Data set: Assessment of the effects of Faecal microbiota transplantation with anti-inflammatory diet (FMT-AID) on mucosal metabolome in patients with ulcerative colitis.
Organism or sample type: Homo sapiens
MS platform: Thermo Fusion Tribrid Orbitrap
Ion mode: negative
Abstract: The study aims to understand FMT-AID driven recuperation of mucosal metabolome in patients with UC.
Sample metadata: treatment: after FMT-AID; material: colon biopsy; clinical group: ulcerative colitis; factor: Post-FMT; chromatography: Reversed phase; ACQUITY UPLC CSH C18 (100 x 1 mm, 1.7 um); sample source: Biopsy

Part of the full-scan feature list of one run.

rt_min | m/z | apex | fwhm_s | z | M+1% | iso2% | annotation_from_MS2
0.73 | 194.9850 | 2.0e5 | 5 | - | - | - |
0.73 | 280.0358 | 1.9e5 | 7 | - | - | - |
0.73 | 243.0388 | 1.9e5 | 7 | - | - | - |
0.73 | 209.0667 | 1.8e5 | 11 | - | - | - |
0.76 | 80.9746 | 4.0e6 | 7 | - | - | - |
0.76 | 195.0510 | 1.7e6 | 7 | 1 | 6 | - |
0.76 | 244.0229 | 1.4e6 | 9 | 1 | 5 | - | C5H11NO8P-
0.76 | 221.9843 | 1.3e6 | 9 | - | - | - |
0.76 | 277.0331 | 1.1e6 | 9 | 1 | 10 | 13 | C6H14O10P-
0.76 | 204.0545 | 5.5e5 | 9 | - | - | - |
0.76 | 217.0162 | 5.4e5 | 9 | - | - | - |
0.76 | 193.0354 | 4.8e5 | 9 | - | - | - |
0.76 | 165.0404 | 4.8e5 | 12 | - | - | - |
0.76 | 230.0072 | 3.5e5 | 11 | - | - | - |
0.76 | 384.0372 | 2.9e5 | 7 | - | - | - |
0.76 | 323.0408 | 2.5e5 | 9 | - | - | - |
0.76 | 397.0795 | 2.4e5 | 7 | - | - | - |
0.76 | 228.0279 | 2.1e5 | 7 | - | - | - |
0.76 | 111.0086 | 2.1e5 | 16 | - | - | - |
0.76 | 322.0444 | 1.9e5 | 7 | - | - | - |
0.76 | 312.0256 | 1.8e5 | 9 | - | - | - |
0.79 | 147.0298 | 2.7e6 | 18 | 1 | 5 | - | C5H7O5-
0.79 | 256.0595 | 2.0e6 | 11 | 1 | 8 | 33 |
0.79 | 129.0192 | 1.8e6 | 18 | 1 | 5 | - | C5H5O4-
0.79 | 377.0858 | 1.6e6 | 7 | 1 | 13 | - |
0.79 | 135.0298 | 1.4e6 | 7 | - | - | - |
0.79 | 439.0860 | 1.1e6 | 9 | 1 | 13 | 10 | C12H24O15P-
0.79 | 130.0621 | 7.0e5 | 5 | - | - | - |
0.79 | 185.0222 | 6.2e5 | 7 | - | - | - |
0.79 | 267.0723 | 3.4e5 | 14 | 1 | 11 | - |
0.79 | 387.1145 | 3.0e5 | 7 | - | - | - |
0.79 | 166.0388 | 2.9e5 | 5 | - | - | - |
0.79 | 203.0674 | 2.3e5 | 9 | - | - | - |
0.79 | 445.0533 | 2.1e5 | 7 | - | - | - |
0.79 | 423.0923 | 2.1e5 | 9 | - | - | - |
0.79 | 187.0193 | 2.0e5 | 7 | - | - | - |
0.79 | 260.0889 | 2.0e5 | 7 | - | - | - |
0.79 | 220.9430 | 1.8e5 | 10 | - | - | - |
0.82 | 197.8080 | 1.1e7 | 7 | 1 | 2 | 48 |
0.82 | 195.8111 | 9.0e6 | 7 | - | - | - |
0.82 | 132.9462 | 1.9e6 | 7 | - | - | - |
0.82 | 201.8020 | 1.2e6 | 7 | - | - | - |
0.82 | 162.8390 | 8.5e5 | 7 | - | - | - |
0.82 | 160.8420 | 8.4e5 | 7 | - | - | - |
0.82 | 142.9750 | 7.4e5 | 21 | - | - | - |
0.82 | 193.8157 | 5.3e5 | 7 | - | - | - |
0.82 | 318.0597 | 5.2e5 | 9 | - | - | - |
0.82 | 163.0248 | 2.6e5 | 14 | - | - | - |
0.82 | 164.8361 | 2.5e5 | 7 | - | - | - |
0.82 | 537.0631 | 2.1e5 | 9 | - | - | - |
0.82 | 253.0502 | 1.9e5 | 21 | - | - | - |
0.82 | 196.8114 | 1.9e5 | 7 | - | - | - |
0.82 | 398.8864 | 1.7e5 | 7 | - | - | - |
0.85 | 171.0430 | 7.3e6 | 12 | 1 | 5 | 35 |
0.85 | 105.0192 | 1.2e6 | 9 | - | - | - | C3H5O4-
0.85 | 181.0718 | 9.0e5 | 10 | 1 | 6 | - |
0.85 | 273.0383 | 3.5e5 | 23 | - | - | - | C7H14O9P-
0.85 | 274.1047 | 2.3e5 | 7 | - | - | - |
0.85 | 521.9703 | 2.3e5 | 7 | - | - | - |
0.85 | 333.0594 | 2.2e5 | 23 | - | - | - |
0.85 | 132.0125 | 2.2e5 | 10 | - | - | - |
0.85 | 202.9962 | 1.8e5 | 9 | - | - | - |
0.88 | 80.9746 | 5.5e6 | 9 | - | - | - |
0.88 | 191.0198 | 3.7e6 | 18 | 1 | 7 | 1 | C6H7O7-
0.88 | 209.0303 | 2.0e6 | 18 | 1 | 6 | 2 | C6H9O8-
0.88 | 308.0989 | 1.7e6 | 17 | 1 | 12 | 2 |
0.88 | 307.0074 | 1.1e6 | 14 | 1 | 7 | - | C6H12O12P-
0.88 | 425.0809 | 9.0e5 | 7 | 1 | 12 | 7 |
0.88 | 523.0579 | 4.5e5 | 7 | - | - | - |
0.88 | 291.0125 | 4.3e5 | 10 | 1 | 5 | - |
0.88 | 273.0019 | 4.2e5 | 10 | - | - | - |
0.88 | 601.1393 | 3.8e5 | 9 | 1 | 21 | - |
0.88 | 539.1388 | 3.1e5 | 9 | 1 | 19 | 28 |
0.88 | 419.0681 | 1.7e5 | 10 | - | - | - |
0.91 | 194.9466 | 9.8e6 | 17 | 1 | 0 | 2 |
0.91 | 96.9695 | 9.7e6 | 14 | - | - | - | H2O4P-
0.91 | 259.0226 | 5.8e6 | 26 | 1 | 7 | 2 |
0.91 | 176.9359 | 3.5e6 | 17 | - | - | - |
0.91 | 356.9995 | 3.5e6 | 16 | 1 | 6 | 2 | C6H15O13P2-
0.91 | 292.9236 | 3.3e6 | 14 | - | - | - |
0.91 | 134.8945 | 1.9e6 | 17 | - | - | - |
0.91 | 78.9589 | 1.7e6 | 28 | - | - | - |
0.91 | 288.9968 | 1.1e6 | 14 | 1 | 7 | 2 | C6H10O11P-
0.91 | 406.0757 | 8.7e5 | 14 | - | - | - | C11H21NO13P-
0.91 | 136.8916 | 5.9e5 | 17 | - | - | - |
0.91 | 454.9765 | 5.9e5 | 12 | 1 | 7 | - |
0.91 | 162.9566 | 5.7e5 | 14 | - | - | - |
0.91 | 289.0332 | 4.8e5 | 26 | 1 | 9 | - |
0.91 | 180.8999 | 3.4e5 | 10 | - | - | - |
0.91 | 390.9005 | 2.9e5 | 12 | - | - | - |
0.91 | 519.0525 | 2.5e5 | 14 | 1 | 11 | - |
0.91 | 387.0101 | 2.3e5 | 17 | 1 | 9 | - |
0.91 | 135.8947 | 2.2e5 | 17 | - | - | - |
0.91 | 412.8825 | 2.0e5 | 14 | - | - | - |
0.91 | 409.0434 | 1.8e5 | 9 | - | - | - |
0.91 | 427.0539 | 1.8e5 | 10 | 1 | 20 | - |
0.93 | 178.9516 | 2.5e6 | 19 | - | - | - |
0.93 | 132.9462 | 2.5e6 | 16 | - | - | - |
0.93 | 134.9432 | 8.2e5 | 21 | - | - | - |
0.93 | 276.9287 | 7.9e5 | 17 | - | - | - |
0.93 | 160.9410 | 5.8e5 | 19 | - | - | - |
0.93 | 139.0069 | 4.8e5 | 40 | - | - | - | C3H7O4S-
0.93 | 196.8949 | 3.7e5 | 16 | - | - | - |
0.93 | 194.9376 | 2.3e5 | 16 | - | - | - |
0.93 | 260.9337 | 2.0e5 | 12 | - | - | - |
0.96 | 80.9746 | 5.8e6 | 19 | - | - | - |
0.96 | 152.9862 | 1.1e6 | 16 | 1 | 3 | 4 |
0.96 | 110.9851 | 9.5e5 | 33 | - | - | - |
0.96 | 96.9600 | 4.5e5 | 35 | - | - | - |
0.96 | 341.0046 | 3.0e5 | 24 | 1 | 7 | - | C6H15O12P2-
0.96 | 208.9622 | 2.8e5 | 23 | - | - | - |
0.96 | 126.9801 | 2.3e5 | 30 | - | - | - |
0.96 | 314.9055 | 2.1e5 | 17 | - | - | - |
0.96 | 229.0120 | 2.0e5 | 31 | - | - | - |
0.99 | 116.9512 | 4.0e5 | 26 | - | - | - |
1.02 | 82.9718 | 7.3e5 | 39 | - | - | - |
1.02 | 275.0218 | 4.9e5 | 7 | - | - | - |
1.02 | 230.9912 | 4.8e5 | 9 | - | - | - | C4H8O9P-
1.02 | 297.0148 | 4.0e5 | 40 | - | - | - |
1.02 | 351.0379 | 2.0e5 | 9 | - | - | - |
1.05 | 300.0492 | 3.0e5 | 37 | - | - | - |
1.05 | 393.0441 | 1.8e5 | 9 | - | - | - |
1.08 | 133.0141 | 1.2e7 | 12 | 1 | 5 | 1 |
1.08 | 275.0887 | 1.7e6 | 12 | 1 | 11 | - | C10H15N2O7-
1.08 | 115.0035 | 7.1e5 | 12 | 1 | 4 | - |
1.08 | 146.0458 | 4.9e5 | 9 | 1 | 5 | 13 |
1.08 | 373.0655 | 3.9e5 | 5 | - | - | - | C10H18N2O11P-
1.11 | 301.0468 | 3.3e5 | 5 | - | - | - |
1.14 | 197.8081 | 5.7e6 | 33 | - | - | - |
1.14 | 278.0552 | 1.3e6 | 7 | - | - | - |
1.14 | 166.9986 | 1.1e6 | 32 | 1 | 6 | - | C7H3O5-
1.14 | 250.0124 | 1.0e6 | 7 | - | - | - | C7H9NO7P-
1.14 | 111.0199 | 9.8e5 | 9 | 1 | 5 | - |
1.14 | 153.0193 | 9.4e5 | 9 | 1 | 7 | - |
1.14 | 302.0308 | 9.2e5 | 7 | - | - | - | C14H8NO7-
1.14 | 201.8020 | 5.8e5 | 35 | - | - | - |
1.14 | 280.0522 | 4.0e5 | 7 | - | - | - |
1.14 | 322.0448 | 2.6e5 | 7 | - | - | - |
1.14 | 125.0243 | 2.4e5 | 9 | - | - | - |
1.14 | 169.0142 | 2.2e5 | 14 | - | - | - |
1.17 | 80.9746 | 4.4e6 | 16 | - | - | - |
1.17 | 167.0210 | 8.8e5 | 7 | - | - | - |
1.20 | 197.0221 | 3.7e5 | 39 | 1 | 6 | - |
1.20 | 241.8163 | 3.2e5 | 21 | - | - | - |
1.20 | 243.8134 | 3.0e5 | 23 | - | - | - |
1.23 | 89.0243 | 5.4e6 | 7 | - | - | - |
1.23 | 199.0377 | 1.8e6 | 41 | 1 | 6 | - |
1.23 | 153.8685 | 2.7e5 | 33 | - | - | - |
1.23 | 155.8656 | 1.7e5 | 32 | - | - | - |
1.26 | 89.0243 | 6.5e6 | 9 | 1 | 4 | 1 |
1.29 | 91.0035 | 3.0e6 | 14 | - | - | - |
1.29 | 187.0420 | 8.9e5 | 11 | 1 | 7 | - |
1.29 | 115.0207 | 3.5e5 | 14 | - | - | - |
1.29 | 213.8893 | 3.2e5 | 14 | - | - | - |
1.29 | 186.0456 | 2.2e5 | 11 | - | - | - |
1.29 | 215.8864 | 2.2e5 | 14 | - | - | - |
1.29 | 161.0262 | 1.8e5 | 14 | - | - | - |
1.31 | 89.0243 | 8.5e6 | 5 | 1 | 3 | 1 |
1.31 | 187.0014 | 4.1e5 | 14 | 1 | 4 | - | C3H8O7P-
1.34 | 91.0035 | 3.1e6 | 9 | - | - | - |
1.34 | 171.0079 | 2.1e5 | 9 | - | - | - | C5H4ClN4O-
1.37 | 89.0243 | 7.5e6 | 7 | 1 | 4 | - | C3H5O3-
1.37 | 135.0311 | 1.6e6 | 19 | - | - | - |
1.37 | 216.9285 | 2.1e5 | 16 | - | - | - |
1.40 | 292.9236 | 3.5e5 | 12 | - | - | - |
1.40 | 154.9282 | 3.4e5 | 40 | - | - | - |
1.46 | 122.0246 | 2.0e5 | 35 | 1 | 7 | - |
1.49 | 91.0035 | 3.1e6 | 9 | - | - | - |
1.52 | 96.9695 | 2.6e6 | 12 | - | - | - | H2O4P-
1.52 | 174.0408 | 1.0e6 | 16 | 1 | 7 | 1 |
1.55 | 80.9746 | 2.1e6 | 18 | - | - | - |
1.61 | 80.9746 | 2.1e6 | 9 | - | - | - |
1.61 | 116.9284 | 6.2e5 | 58 | - | - | - |
1.61 | 205.8397 | 4.0e5 | 12 | - | - | - |
1.64 | 135.0311 | 3.0e6 | 5 | - | - | - | C5H3N4O-
1.67 | 91.0036 | 3.4e6 | 9 | - | - | - |
1.67 | 167.0211 | 1.2e6 | 14 | 1 | 5 | - |
1.70 | 80.9746 | 2.2e6 | 14 | - | - | - |
1.73 | 191.0198 | 1.3e6 | 7 | - | - | - | Citric acid, C6H8O7 [M-H]-
1.76 | 91.0035 | 3.7e6 | 23 | - | - | - |
1.76 | 199.8050 | 2.8e6 | 58 | - | - | - |
1.76 | 201.8021 | 5.8e5 | 23 | 1 | 2 | 9 |
1.76 | 82.9718 | 2.8e5 | 16 | - | - | - |
1.79 | 135.0312 | 6.8e6 | 7 | 1 | 5 | - | C5H3N4O-
1.79 | 197.8081 | 5.7e6 | 23 | - | - | - |
1.79 | 195.8112 | 4.7e6 | 57 | - | - | - |
1.79 | 171.0079 | 9.0e5 | 12 | 1 | 6 | 34 | C5H4ClN4O-
1.79 | 128.0352 | 8.6e5 | 7 | - | - | - |
1.79 | 205.8397 | 5.7e5 | 19 | 1 | 3 | 94 |
1.79 | 92.9279 | 2.2e5 | 20 | - | - | - |
1.82 | 209.8339 | 1.7e5 | 27 | - | - | - |
1.85 | 135.0311 | 6.6e6 | 14 | 1 | 5 | - | C5H3N4O-
1.85 | 116.9284 | 6.7e5 | 14 | - | - | - |
1.85 | 193.8157 | 3.0e5 | 57 | - | - | - |
1.88 | 191.0198 | 1.7e6 | 23 | 1 | 6 | 1 | Citric acid, C6H8O7 [M-H]-
1.90 | 91.0036 | 3.6e6 | 9 | - | - | - |
1.90 | 89.0243 | 1.6e6 | 7 | - | - | - | C3H5O3-
1.90 | 185.9940 | 3.3e5 | 12 | 1 | 6 | 33 |
1.96 | 128.0352 | 7.2e6 | 9 | 1 | 5 | 1 |
1.96 | 288.8771 | 3.3e5 | 12 | 1 | 6 | 97 |
1.96 | 221.8518 | 2.9e5 | 28 | 1 | 25 | 94 |
1.96 | 160.0615 | 1.9e5 | 12 | - | - | - | C6H10NO4-
1.99 | 218.8172 | 4.3e5 | 7 | - | - | - |
1.99 | 220.8143 | 4.2e5 | 7 | - | - | - |
1.99 | 257.8193 | 4.2e5 | 11 | - | - | - |
2.02 | 151.0260 | 3.0e6 | 5 | - | - | - |
2.02 | 255.8223 | 4.0e5 | 11 | - | - | - |
2.05 | 289.9369 | 1.8e5 | 25 | 1 | 7 | - |
2.08 | 214.9882 | 4.9e5 | 9 | - | - | - |
2.08 | 135.0308 | 4.4e5 | 9 | - | - | - |
2.08 | 117.0190 | 2.7e5 | 7 | - | - | - |
2.11 | 91.0035 | 4.1e6 | 21 | 1 | 0 | - |
2.11 | 89.0243 | 1.8e6 | 14 | - | - | - | C3H5O3-
2.11 | 225.0170 | 9.9e5 | 9 | 1 | 5 | - |
2.11 | 116.9284 | 8.8e5 | 34 | - | - | - |
2.17 | 151.0260 | 9.6e6 | 9 | 1 | 6 | - |
2.17 | 115.0035 | 7.3e5 | 27 | 1 | 4 | 3 | C4H3O4-
2.20 | 73.0293 | 2.8e5 | 11 | - | - | - |
2.23 | 117.0192 | 5.0e6 | 7 | 1 | 4 | 1 |
2.23 | 188.0564 | 3.2e5 | 14 | 1 | 8 | - | N-acetyl-dl-glutamic acid, C7H11NO5 [M-H]-
2.23 | 214.0218 | 1.8e5 | 16 | 1 | 6 | - | C5H4N5O5-
2.23 | 303.0597 | 1.7e5 | 11 | 1 | 10 | - |
2.26 | 91.0035 | 4.2e6 | 9 | - | - | - |
2.26 | 89.0243 | 1.7e6 | 7 | - | - | - | C3H5O3-
2.26 | 219.0136 | 3.0e5 | 18 | 1 | 8 | - |
2.32 | 166.9985 | 7.4e5 | 80 | - | - | - | C7H3O5-
2.32 | 350.1094 | 3.9e5 | 66 | 1 | 14 | - | C13H20NO10-
2.32 | 395.0958 | 2.8e5 | 21 | 1 | 14 | - |
2.35 | 372.1049 | 3.1e5 | 11 | 1 | 13 | - |
2.35 | 359.0734 | 1.8e5 | 21 | 1 | 14 | - |
2.38 | 248.0541 | 2.7e5 | 18 | 1 | 10 | - | C10H11NNaO5-
2.38 | 180.0665 | 2.7e5 | 18 | - | - | - |
2.44 | 175.0247 | 2.6e6 | 11 | 1 | 7 | 1 | Tricarballylic acid, C6H8O6 [M-H]-
2.44 | 75.0086 | 5.9e5 | 43 | - | - | - |
2.44 | 157.0141 | 2.9e5 | 11 | 1 | 6 | - | C6H5O5-
2.47 | 361.0890 | 2.0e5 | 20 | 1 | 14 | - |
2.53 | 91.0035 | 4.1e6 | 9 | - | - | - |
2.53 | 306.0580 | 1.7e6 | 25 | 1 | 10 | 2 |
2.53 | 130.0508 | 6.0e5 | 12 | 1 | 5 | - | C5H8NO3-
2.53 | 374.1206 | 2.9e5 | 11 | 1 | 14 | - | C14H20N3O9-
2.56 | 289.0679 | 8.9e6 | 23 | 1 | 11 | 1 |
2.56 | 243.0624 | 7.4e6 | 21 | 1 | 10 | 1 |
2.56 | 279.0391 | 1.0e6 | 25 | 1 | 9 | 31 |
2.56 | 311.0498 | 5.2e5 | 23 | 1 | 10 | - |
2.56 | 341.0298 | 2.2e5 | 23 | 1 | 11 | 4 |
2.56 | 341.0392 | 1.9e5 | 23 | - | - | - |
2.59 | 302.0454 | 1.9e6 | 27 | 1 | 11 | 5 |
2.61 | 89.0243 | 1.6e6 | 7 | - | - | - | C3H5O3-
2.64 | 116.9284 | 8.9e5 | 9 | - | - | - |
2.67 | 91.0035 | 4.6e6 | 5 | - | - | - |
2.70 | 202.0722 | 2.0e5 | 14 | 1 | 8 | - |
2.73 | 89.0243 | 1.7e6 | 7 | - | - | - | C3H5O3-
2.73 | 116.9284 | 9.3e5 | 5 | - | - | - |
2.79 | 91.0035 | 4.8e6 | 7 | - | - | - |
2.79 | 89.0243 | 1.7e6 | 7 | - | - | - |
2.79 | 75.0086 | 7.2e5 | 16 | 1 | 3 | - |
2.85 | 91.0035 | 4.8e6 | 23 | - | - | - |
2.94 | 89.0243 | 1.8e6 | 9 | - | - | - |
2.94 | 116.9284 | 1.1e6 | 9 | - | - | - |
2.94 | 338.9889 | 2.8e5 | 188 | - | - | - | C6H13O12P2-
2.97 | 91.0035 | 4.7e6 | 7 | - | - | - |
2.97 | 103.0399 | 1.2e6 | 18 | 1 | 4 | - | C4H7O3-
3.00 | 216.0336 | 9.6e5 | 11 | 1 | 9 | 4 |
3.00 | 112.9854 | 8.2e5 | 11 | - | - | - |
3.03 | 96.9599 | 4.8e5 | 165 | - | - | - |
3.06 | 91.0035 | 4.9e6 | 7 | - | - | - |
3.09 | 112.9855 | 8.5e5 | 14 | - | - | - |
3.12 | 91.0035 | 5.0e6 | 9 | - | - | - |
3.21 | 91.0035 | 5.1e6 | 5 | - | - | - |
3.21 | 116.9284 | 1.1e6 | 20 | - | - | - |
3.21 | 166.0509 | 2.4e5 | 11 | 1 | 8 | - | C8H8NO3-
3.24 | 611.1450 | 3.4e5 | 14 | 1 | 22 | 7 |
3.27 | 91.0035 | 5.0e6 | 7 | - | - | - |
3.29 | 89.0243 | 1.7e6 | 7 | - | - | - |
3.32 | 404.1789 | 2.1e5 | 12 | 1 | 16 | - | C15H26N5O8-
3.35 | 264.1372 | 2.3e5 | 14 | 1 | 12 | - | C11H23NO4P-
3.38 | 112.9855 | 8.7e5 | 12 | - | - | - |
3.41 | 91.0035 | 5.1e6 | 12 | - | - | - |
3.41 | 89.0243 | 1.8e6 | 11 | - | - | - | C3H5O3-
3.44 | 116.9284 | 1.1e6 | 18 | - | - | - |
3.47 | 320.0625 | 7.3e5 | 48 | 1 | 13 | 2 | C11H14NO10-
3.50 | 89.0242 | 1.9e6 | 9 | - | - | - | C3H5O3-
3.53 | 91.0035 | 5.1e6 | 11 | - | - | - |
3.56 | 116.9284 | 1.1e6 | 20 | - | - | - |
3.56 | 302.0519 | 2.2e5 | 44 | - | - | - |
3.59 | 174.9560 | 7.8e5 | 96 | - | - | - |
3.59 | 273.0730 | 4.5e5 | 9 | 1 | 9 | - | C10H13N2O7-
3.59 | 235.9262 | 4.5e5 | 73 | 1 | 2 | - |
3.62 | 160.9354 | 3.1e5 | 73 | - | - | - |
3.62 | 207.9312 | 2.6e5 | 74 | - | - | - |
3.65 | 89.0243 | 1.8e6 | 11 | - | - | - |
3.71 | 89.0243 | 1.7e6 | 9 | - | - | - |
3.74 | 237.0915 | 1.7e5 | 14 | 1 | 7 | - | C8H17N2O4S-
3.77 | 91.0035 | 5.2e6 | 32 | - | - | - |
3.77 | 112.9855 | 9.3e5 | 32 | 1 | 2 | - |
3.80 | 312.0952 | 3.3e6 | 9 | 1 | 12 | 1 |
3.80 | 302.0663 | 4.3e5 | 9 | 1 | 11 | 31 |
3.80 | 329.0853 | 2.8e5 | 11 | 1 | 12 | - |
3.80 | 134.0471 | 2.1e5 | 9 | - | - | - | C5H4N5-
3.89 | 182.0458 | 3.0e5 | 9 | - | - | - |
3.92 | 535.1544 | 2.5e6 | 9 | 1 | 21 | 3 | C20H23N8O10-
3.92 | 335.0610 | 9.0e5 | 12 | 1 | 12 | - |
3.92 | 330.0692 | 4.2e5 | 12 | 1 | 10 | - |
3.92 | 303.0503 | 3.5e5 | 12 | - | - | - |
3.92 | 557.1363 | 2.9e5 | 7 | 1 | 20 | - | C20H22N8NaO10-
3.92 | 131.0347 | 2.8e5 | 5 | - | - | - | C5H7O4-
3.92 | 326.0566 | 2.6e5 | 9 | 1 | 10 | - |
3.92 | 803.2359 | 1.8e5 | 7 | 1 | 32 | - |
3.95 | 267.0736 | 2.1e7 | 11 | 1 | 11 | 1 |
3.95 | 282.0845 | 3.5e6 | 9 | 1 | 11 | 1 |
3.95 | 550.1652 | 8.5e5 | 7 | 1 | 21 | - |
3.95 | 328.0900 | 2.8e5 | 11 | 1 | 13 | - | C11H14N5O7-
3.95 | 596.1709 | 1.9e5 | 7 | 1 | 22 | - |
3.97 | 399.1158 | 4.8e5 | 9 | 1 | 16 | - | C15H19N4O9-
4.00 | 131.0348 | 4.7e6 | 9 | 1 | 6 | 1 | C5H7O4-
4.00 | 167.0032 | 8.3e5 | 7 | 1 | 6 | 4 |
4.00 | 547.1197 | 2.6e5 | 7 | 1 | 21 | - |
4.00 | 235.0824 | 2.6e5 | 7 | 1 | 9 | 27 |
4.00 | 87.0450 | 2.1e5 | 7 | - | - | - |
4.03 | 296.0997 | 2.4e5 | 9 | 1 | 10 | 8 |
4.09 | 91.0035 | 4.9e6 | 7 | - | - | - |
4.09 | 246.0569 | 1.4e6 | 9 | 1 | 10 | 4 |
4.12 | 429.1265 | 6.4e5 | 7 | 1 | 18 | - |
4.12 | 266.0896 | 3.9e5 | 7 | 1 | 11 | - | 2'-Deoxyguanosine, C10H13N5O4 [M-H]-
4.15 | 251.0787 | 7.6e5 | 7 | 1 | 11 | - | Deoxyinosine, C10H12N4O4 [M-H]-
4.18 | 303.0836 | 6.1e5 | 7 | 1 | 11 | - | 5-Methyluridine, C10H14N2O6 [M+HCOO]-
4.18 | 257.0780 | 3.8e5 | 7 | 1 | 11 | - |
4.18 | 320.0736 | 1.9e5 | 7 | - | - | - |
4.21 | 160.9354 | 3.1e5 | 139 | - | - | - |
4.24 | 91.0035 | 5.2e6 | 12 | 1 | 0 | - |
4.24 | 263.0093 | 1.8e5 | 220 | - | - | - |
4.27 | 89.0243 | 1.7e6 | 25 | - | - | - |
4.27 | 112.9854 | 8.9e5 | 50 | - | - | - |
4.27 | 365.1355 | 4.4e5 | 9 | 1 | 19 | - |
4.27 | 392.1200 | 2.4e5 | 27 | 1 | 19 | - | C15H22NO11-
4.30 | 91.0035 | 5.1e6 | 7 | 1 | 0 | - |
4.30 | 116.9284 | 1.1e6 | 23 | - | - | - |
4.30 | 117.0555 | 1.9e5 | 11 | 1 | 6 | - |
4.33 | 277.0865 | 1.7e5 | 7 | - | - | - | C10H17N2O5S-
4.36 | 548.1038 | 1.3e6 | 9 | 1 | 19 | 4 |
4.36 | 283.0686 | 1.1e6 | 11 | 1 | 11 | 1 |
4.36 | 223.0725 | 3.4e5 | 7 | 1 | 10 | - | C10H11N2O4-
4.36 | 245.1144 | 1.8e5 | 9 | - | - | - | C10H17N2O5-
4.39 | 164.0716 | 7.4e5 | 7 | 1 | 9 | - | C9H10NO2-
4.39 | 232.0592 | 3.1e5 | 9 | 1 | 10 | - | C9H11NO2 [M-H+HCOONa]-
4.39 | 294.0298 | 2.6e5 | 11 | 1 | 11 | - |
4.42 | 343.9950 | 2.5e5 | 217 | - | - | - |
4.42 | 274.0934 | 2.2e5 | 9 | 1 | 12 | - | C11H16NO7-
4.42 | 437.5825 | 1.7e5 | 7 | 2 | 35 | - |
4.45 | 587.1260 | 2.8e6 | 7 | 1 | 21 | 4 |
4.45 | 571.1311 | 2.0e6 | 9 | 1 | 20 | 4 |
4.45 | 445.5801 | 1.8e5 | 9 | 2 | 28 | - |
4.48 | 91.0035 | 5.1e6 | 14 | - | - | - |
4.48 | 253.0831 | 6.6e5 | 7 | 1 | 11 | - | C11H13N2O5-
4.48 | 217.1194 | 1.9e5 | 13 | 1 | 10 | - |
4.51 | 89.0242 | 1.6e6 | 20 | - | - | - |
4.57 | 287.0886 | 6.0e5 | 9 | 1 | 13 | - | C11H15N2O7-
4.57 | 165.0417 | 5.9e5 | 7 | 1 | 6 | - |
4.57 | 477.1728 | 1.8e5 | 9 | 1 | 21 | - |
4.60 | 131.0348 | 1.4e6 | 11 | 1 | 7 | - |
4.66 | 261.0518 | 2.3e5 | 14 | 1 | 15 | - | C12H9N2O5-
4.69 | 201.1245 | 3.0e5 | 11 | 1 | 12 | - | C9H17N2O3-
4.69 | 595.1424 | 1.9e5 | 9 | 1 | 21 | - |
4.72 | 281.0781 | 1.0e7 | 14 | 1 | 13 | 1 | C12H13N2O6-
4.72 | 303.0600 | 1.0e6 | 16 | 1 | 13 | - | C12H12N2NaO6-
4.72 | 563.1633 | 2.4e5 | 11 | 1 | 24 | - | C24H27N4O12-
4.72 | 279.0625 | 2.1e5 | 38 | 1 | 13 | 28 | C12H11N2O6-
4.72 | 379.9950 | 1.8e5 | 16 | - | - | - |
4.72 | 365.0304 | 1.7e5 | 16 | 1 | 14 | - |
4.75 | 187.1088 | 2.6e5 | 12 | 1 | 8 | - | C8H15N2O3-
4.75 | 611.1372 | 1.9e5 | 20 | 1 | 19 | - |
4.78 | 267.0737 | 2.8e5 | 7 | 1 | 10 | - | C10H11N4O5-
4.81 | 91.0035 | 5.2e6 | 16 | - | - | - |
4.81 | 572.1150 | 5.2e5 | 23 | 1 | 21 | 5 | C19H23N7O12P-
4.96 | 218.1034 | 3.1e6 | 9 | 1 | 10 | 1 |
4.96 | 286.0909 | 2.2e5 | 9 | 1 | 12 | - |
4.98 | 112.9854 | 9.2e5 | 12 | - | - | - |
5.01 | 89.0242 | 1.7e6 | 59 | - | - | - | C3H5O3-
5.01 | 206.0459 | 5.4e5 | 7 | - | - | - |
5.07 | 91.0035 | 5.4e6 | 18 | - | - | - |
5.07 | 96.9599 | 3.9e5 | 193 | - | - | - | HO4S-
5.10 | 116.9284 | 1.1e6 | 48 | - | - | - |
5.13 | 91.0035 | 5.2e6 | 7 | - | - | - |
5.16 | 588.1100 | 2.2e5 | 50 | 1 | 23 | 4 |
5.19 | 91.0035 | 5.3e6 | 21 | - | - | - |
5.19 | 288.1567 | 1.8e5 | 12 | 1 | 13 | - | C12H22N3O5-
5.22 | 117.0555 | 4.2e5 | 5 | 1 | 11 | - |
5.28 | 123.0450 | 3.2e5 | 9 | 1 | 7 | - |
5.31 | 151.0399 | 3.3e5 | 9 | 1 | 8 | - | C8H7O3-
5.34 | 145.0505 | 1.2e6 | 9 | 1 | 6 | - | C6H9O4-
5.40 | 238.0544 | 1.3e6 | 12 | 1 | 10 | 4 | C11H12NO3S-
5.40 | 203.0826 | 6.9e5 | 7 | 1 | 12 | - | C11H11N2O2-
5.40 | 271.0702 | 5.7e5 | 9 | 1 | 13 | - | C12H12N2NaO4-
5.46 | 116.9284 | 1.0e6 | 14 | - | - | - |
5.46 | 152.0352 | 3.1e5 | 14 | 1 | 8 | - | C7H6NO3-
5.46 | 186.0560 | 2.7e5 | 9 | 1 | 12 | - | C11H8NO2-
5.46 | 245.1296 | 2.0e5 | 9 | 1 | 18 | - |
5.49 | 91.0035 | 5.3e6 | 7 | - | - | - |
5.52 | 195.0523 | 7.7e5 | 7 | 1 | 7 | - | C7H7N4O3-
5.52 | 227.1402 | 3.0e5 | 18 | 1 | 12 | - | C11H19N2O3-
